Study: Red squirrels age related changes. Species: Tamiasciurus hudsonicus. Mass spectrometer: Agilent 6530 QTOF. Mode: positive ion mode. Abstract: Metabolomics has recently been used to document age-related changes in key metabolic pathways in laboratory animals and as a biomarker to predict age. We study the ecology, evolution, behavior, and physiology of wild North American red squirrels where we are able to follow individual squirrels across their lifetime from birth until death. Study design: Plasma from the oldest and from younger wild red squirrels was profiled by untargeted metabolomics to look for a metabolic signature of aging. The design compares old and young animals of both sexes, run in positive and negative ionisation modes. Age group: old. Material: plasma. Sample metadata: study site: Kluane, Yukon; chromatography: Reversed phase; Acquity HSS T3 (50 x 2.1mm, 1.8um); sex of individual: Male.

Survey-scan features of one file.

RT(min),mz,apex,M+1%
1.83,154.051,4.1e4,8
1.88,137.046,1.2e6,7
1.88,269.089,5.4e5,11
1.88,537.171,3.1e5,24
1.88,284.099,3.8e4,14
1.91,162.058,3.2e4,9
2.03,262.164,2.0e4,18
2.23,192.065,8.7e4,14
2.24,209.092,3.2e5,12
2.25,158.153,5.2e4,11
2.31,322.122,2.8e4,19
2.33,173.078,2.4e4,-
2.44,320.206,2.0e4,-
2.56,320.172,3.4e4,18
2.57,166.052,4.8e6,11
2.57,120.048,9.9e5,9
2.57,188.033,6.9e4,11
2.57,149.025,4.2e4,12
2.57,131.015,2.7e4,11
2.73,232.151,2.2e4,-
2.84,260.093,2.2e5,11
2.84,238.110,2.0e5,11
2.84,497.196,4.6e4,24
2.84,232.154,4.0e4,14
3.01,185.077,2.2e4,12
3.23,320.207,2.3e4,18
3.39,220.118,1.2e5,10
3.39,242.100,9.7e4,12
3.39,461.211,2.9e4,25
3.53,157.083,3.9e4,8
3.55,146.117,2.6e4,10
3.56,302.196,2.7e4,18
3.68,189.070,5.4e5,11
3.68,207.219,6.3e4,-
3.68,205.098,3.2e6,14
3.68,188.071,1.3e6,-
3.68,409.188,1.3e5,27
3.68,227.080,5.2e4,14
3.68,159.092,1.9e4,16
3.84,304.175,2.9e4,18
3.84,139.073,1.6e5,7
3.90,157.083,6.5e4,-
3.96,220.119,2.5e5,13
3.96,133.076,7.6e4,9
4.15,244.155,4.5e4,14
4.20,247.144,2.1e5,16
4.23,187.094,7.7e4,-
4.24,165.112,1.8e4,-
4.32,243.184,2.7e4,29
4.43,211.058,2.4e4,10
4.49,147.057,5.9e4,11
4.57,298.097,1.9e4,20
4.59,114.092,8.0e5,9
4.59,136.074,3.1e5,7
4.59,227.176,2.6e5,14
4.59,249.158,1.1e5,14
4.66,246.171,1.6e5,13
4.72,261.145,3.6e4,13
4.93,180.066,1.1e6,10
4.93,202.048,8.5e5,10
4.93,105.034,2.8e5,7
4.93,381.106,6.6e4,21
4.93,576.129,5.4e4,29
4.93,162.055,2.8e4,12
4.93,403.088,2.1e4,24
5.25,125.986,2.6e4,-
5.35,263.127,4.4e4,15
5.35,261.133,2.2e4,25
5.46,121.051,9.8e5,7
5.46,139.061,9.2e5,8
5.76,194.084,3.7e4,13
5.76,216.066,2.8e4,12
6.44,233.093,2.8e4,15
6.50,160.134,1.1e5,10
6.50,114.128,2.7e4,10
6.60,251.103,2.0e5,14
6.61,273.085,5.0e4,14
6.65,189.053,2.3e4,11
6.66,107.050,2.8e4,8
6.79,197.115,1.3e5,10
7.02,216.064,2.0e5,11
7.02,194.082,9.8e4,12
7.32,128.107,2.5e4,11
7.33,196.095,8.4e4,11
7.33,174.113,7.1e4,10
7.33,156.102,2.0e4,-
7.80,125.987,3.7e4,-
7.87,208.097,6.9e4,12
7.87,230.079,5.8e4,13
7.90,239.089,3.0e4,11
7.93,141.960,1.9e4,-
8.00,319.074,2.1e4,15
8.00,141.953,1.8e4,-
8.04,517.763,2.7e4,56
8.10,247.107,7.2e4,15
8.10,269.090,4.6e4,15
8.56,610.798,1.9e4,65
8.59,430.244,3.0e4,25
8.63,182.565,1.8e4,-
8.66,329.140,6.2e5,20
8.66,715.274,4.1e5,40
8.66,283.134,3.1e5,19
8.66,311.129,2.7e5,21
8.66,369.132,1.8e5,20
8.66,285.149,1.7e5,18
8.66,364.176,9.8e4,21
8.66,267.139,9.7e4,21
8.66,343.155,4.7e4,22
8.66,239.143,3.8e4,20
8.66,712.263,3.6e4,92
8.66,265.122,2.2e4,24
8.73,269.137,4.1e4,16
8.76,228.064,4.8e4,15
8.76,206.082,3.8e4,13
8.76,131.049,3.6e4,12
8.83,231.102,1.9e4,18
8.84,429.117,3.2e4,23
9.07,331.155,6.3e4,21
9.07,303.160,4.3e4,21
9.07,371.146,2.9e4,21
9.10,429.116,3.5e4,22
9.11,231.102,2.4e4,17
9.32,205.080,4.4e4,14
9.63,125.986,4.3e4,-
9.67,795.872,2.2e4,86
9.69,141.959,2.3e4,-
9.72,745.348,4.8e4,75
9.79,203.062,2.3e4,11
10.04,186.149,2.5e4,12
10.11,313.198,2.1e4,20
10.24,185.115,1.4e5,9
10.24,163.133,5.0e4,9
10.28,220.137,2.8e4,13
10.62,341.219,3.1e4,21
10.71,497.143,1.1e5,26
10.71,299.129,7.3e4,20
10.71,492.188,3.7e4,28
10.95,211.094,1.2e5,10
10.95,171.102,4.3e4,11
11.04,246.022,2.2e4,17
11.14,223.095,2.5e4,-
11.67,791.339,4.5e4,81
11.67,374.254,4.9e4,21
11.77,383.169,3.8e4,19
11.77,533.236,3.7e4,28
12.03,267.122,1.9e4,14
12.08,413.121,3.7e4,23
12.09,408.166,2.3e4,27
12.29,551.247,2.8e4,28
12.49,221.116,1.8e4,14
12.63,193.063,2.5e4,19
12.63,364.198,2.2e4,23
12.64,369.154,2.4e5,17
12.64,135.117,4.8e4,10
12.87,477.249,2.1e4,26
13.11,216.124,1.9e4,15
13.12,535.252,3.0e4,29
13.12,477.249,2.1e4,32
13.14,297.186,1.9e4,20
13.18,409.184,6.1e4,21
13.18,314.233,5.6e4,-
13.28,202.144,2.0e4,13
13.29,224.126,2.3e4,-
13.60,361.202,2.2e4,25
13.68,537.267,2.0e4,32
13.69,223.131,1.9e4,19
13.76,209.115,2.2e4,11
13.93,225.111,2.3e4,13
14.02,537.267,3.3e4,30
14.03,479.264,2.9e4,29
14.04,363.218,2.9e5,22
14.04,385.199,6.5e4,24
14.04,747.408,2.1e4,45
14.07,249.110,3.9e4,12
14.12,337.238,3.8e4,24
14.12,711.284,3.5e4,34
14.12,513.272,2.1e4,30
14.13,517.242,6.8e4,29
14.13,441.228,3.2e4,29
14.13,283.206,5.5e4,22
14.13,459.239,5.0e4,29
14.31,383.171,4.8e4,21
14.37,479.265,2.0e4,33
14.37,231.142,1.9e4,15
14.38,248.169,9.3e4,-
14.38,713.299,3.4e4,35
14.50,305.248,2.1e4,22
14.78,358.259,2.4e4,23
14.82,245.079,5.3e4,14
14.82,149.023,3.3e4,10
14.82,213.147,2.5e4,-
14.82,223.099,2.2e4,-
14.85,192.139,3.3e4,18
15.04,535.252,2.3e4,29
15.05,301.216,3.0e4,22
15.13,233.151,2.1e4,15
15.14,515.286,2.3e4,32
15.14,537.268,1.9e4,32
15.16,245.079,4.3e4,14
15.17,177.055,1.8e4,12
